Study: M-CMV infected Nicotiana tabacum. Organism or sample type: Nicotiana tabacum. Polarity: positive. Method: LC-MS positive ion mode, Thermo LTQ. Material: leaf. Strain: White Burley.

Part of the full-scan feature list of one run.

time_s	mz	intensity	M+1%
1	154.8	5.9e5	-
1	136.9	2.8e5	-
1	182.7	1.7e5	-
1	150.9	1.6e5	-
1	168.9	1.2e5	-
32	146.1	1.1e6	19
32	234.0	3.2e5	-
32	120.9	2.9e5	-
32	132.9	2.3e5	-
32	246.9	1.3e5	-
32	156.1	1.2e5	-
32	194.1	1.1e5	-
32	249.9	9.0e4	-
33	136.8	1.8e6	-
33	218.9	1.2e6	-
33	138.1	9.2e5	-
33	164.8	8.9e5	-
33	152.9	7.7e5	-
33	89.1	3.4e5	-
33	219.9	3.4e5	-
33	232.8	3.2e5	-
33	122.9	7.4e6	14
33	152.0	7.4e5	-
33	234.8	5.1e5	21
33	166.0	4.2e5	-
33	220.9	3.8e5	20
33	119.0	3.6e5	-
33	194.8	2.9e5	-
33	184.6	2.8e5	-
33	180.1	2.4e5	-
33	183.8	1.0e5	-
33	262.8	1.0e5	-
33	150.9	3.5e6	-
33	166.7	2.2e6	4
33	138.8	2.0e6	2
34	104.9	7.7e5	14
34	180.9	3.8e5	-
34	178.9	3.2e5	-
34	148.9	2.9e5	-
34	156.8	1.4e5	-
34	135.0	1.1e5	-
34	248.8	1.3e5	-
34	250.7	1.1e5	-
34	120.1	9.0e4	-
36	170.8	2.5e5	8
36	236.9	1.3e5	15
36	112.0	1.3e5	-
37	320.9	2.3e5	15
37	323.0	8.2e4	25
37	404.9	1.6e5	23
37	488.9	1.5e5	23
37	84.9	1.6e5	-
37	572.7	1.1e5	28
37	406.9	7.9e4	-
38	168.8	1.4e6	-
38	206.9	1.0e6	4
38	290.9	9.4e5	5
38	374.8	5.1e5	-
38	542.7	4.9e5	10
38	458.8	3.5e5	-
38	376.9	1.7e5	11
38	460.8	1.4e5	-
38	710.7	1.2e5	44
38	712.6	1.1e5	18
38	546.7	8.3e4	-
38	458.7	3.4e5	-
38	544.7	2.3e5	12
38	626.6	2.1e5	29
38	628.7	1.3e5	27
38	794.4	9.4e4	-
38	796.5	7.2e4	30
39	197.0	1.6e5	-
39	112.9	1.6e5	10
39	281.0	1.4e5	-
39	618.7	1.1e5	-
39	616.7	9.2e4	-
39	114.8	8.7e4	-
39	366.9	7.5e4	-
39	198.9	7.4e4	-
39	786.6	7.3e4	-
39	325.3	1.1e5	-
39	175.1	7.4e4	-
39	450.9	7.1e4	-
39	133.0	6.3e5	-
39	225.1	5.1e5	-
39	185.1	2.4e5	-
39	139.9	1.0e5	-
39	172.0	7.9e4	-
40	147.1	1.7e6	-
40	134.0	4.3e5	-
40	226.1	1.7e5	12
40	104.0	4.7e6	6
40	90.0	1.1e5	-
40	321.0	9.4e4	15
40	205.2	8.9e5	-
40	170.1	7.0e5	-
40	357.1	3.7e5	15
40	375.0	2.2e5	-
40	339.2	2.1e5	16
40	202.0	2.1e5	17
40	307.1	1.7e5	11
40	356.3	1.6e5	-
40	187.2	1.3e5	-
41	148.0	2.4e6	7
41	120.0	5.6e5	8
41	188.0	1.9e5	11
41	84.0	1.8e5	-
41	334.8	1.8e5	10
42	204.2	1.7e5	-
42	206.1	9.1e4	-
42	181.1	7.6e4	-
42	163.0	3.6e5	-
42	169.1	3.5e5	-
42	145.0	1.1e5	-
42	176.1	1.1e5	-
43	198.0	6.5e5	9
43	309.1	1.3e5	-
43	177.1	8.3e4	15
43	118.1	5.9e5	8
43	137.0	3.5e5	-
44	138.0	2.6e5	14
44	242.2	2.1e5	15
44	154.0	1.8e5	-
44	100.0	1.1e5	-
44	179.2	7.4e4	-
44	93.0	1.7e5	7
44	374.3	1.6e5	-
44	160.1	1.4e5	-
44	191.1	1.2e5	19
44	357.4	1.1e5	21
45	116.0	8.5e5	9
45	231.0	8.6e4	14
45	86.0	5.1e5	7
45	434.1	4.8e5	18
45	417.0	1.5e5	21
45	234.1	8.3e4	23
46	193.0	2.7e5	9
46	226.1	5.7e5	10
46	272.0	3.7e5	11
46	98.0	5.1e5	10
47	286.1	7.0e5	15
48	224.9	1.1e5	-
48	210.1	2.5e6	10
48	118.0	2.9e5	-
48	274.2	8.8e4	20
48	131.1	4.2e5	-
48	242.1	2.3e5	-
48	184.1	8.8e4	-
49	104.0	1.1e5	-
49	360.1	1.5e6	13
49	175.1	2.7e5	10
49	174.2	1.5e5	-
49	703.1	8.2e4	19
50	335.1	2.7e5	13
50	676.9	1.4e5	24
50	255.1	6.3e5	13
50	277.3	3.4e5	21
50	144.1	2.3e5	-
51	179.1	8.8e4	-
51	150.1	2.0e5	-
52	272.2	1.1e5	31
52	172.1	1.1e5	-
52	264.2	7.9e4	17
52	102.0	1.3e6	7
52	84.0	1.2e6	8
52	330.2	1.6e5	14
53	322.0	1.8e5	24
53	152.0	2.3e6	5
53	134.9	3.7e5	-
54	161.1	1.3e5	-
55	136.0	6.0e6	7
55	330.2	1.1e5	-
57	163.1	3.6e5	-
57	146.1	7.6e5	8
58	118.0	2.0e6	6
58	244.1	3.6e5	11
58	487.1	7.3e4	23
59	130.1	2.7e5	12
60	256.1	4.6e5	14
60	242.1	7.4e4	26
60	174.1	7.3e4	-
60	186.1	7.6e4	-
61	279.1	2.0e5	-
61	219.2	8.1e4	-
62	91.0	9.0e4	-
63	132.1	4.8e5	-
63	168.0	2.7e5	-
65	170.0	5.6e6	8
65	338.9	2.7e5	19
65	149.1	3.7e6	11
65	296.9	1.0e5	22
67	240.2	1.1e6	14
67	102.1	1.5e5	-
67	391.8	1.0e5	16
67	153.0	2.6e7	6
67	304.8	1.1e6	11
67	304.1	1.5e5	-
68	124.0	9.0e4	-
68	150.1	5.7e5	11
69	240.2	4.6e5	19
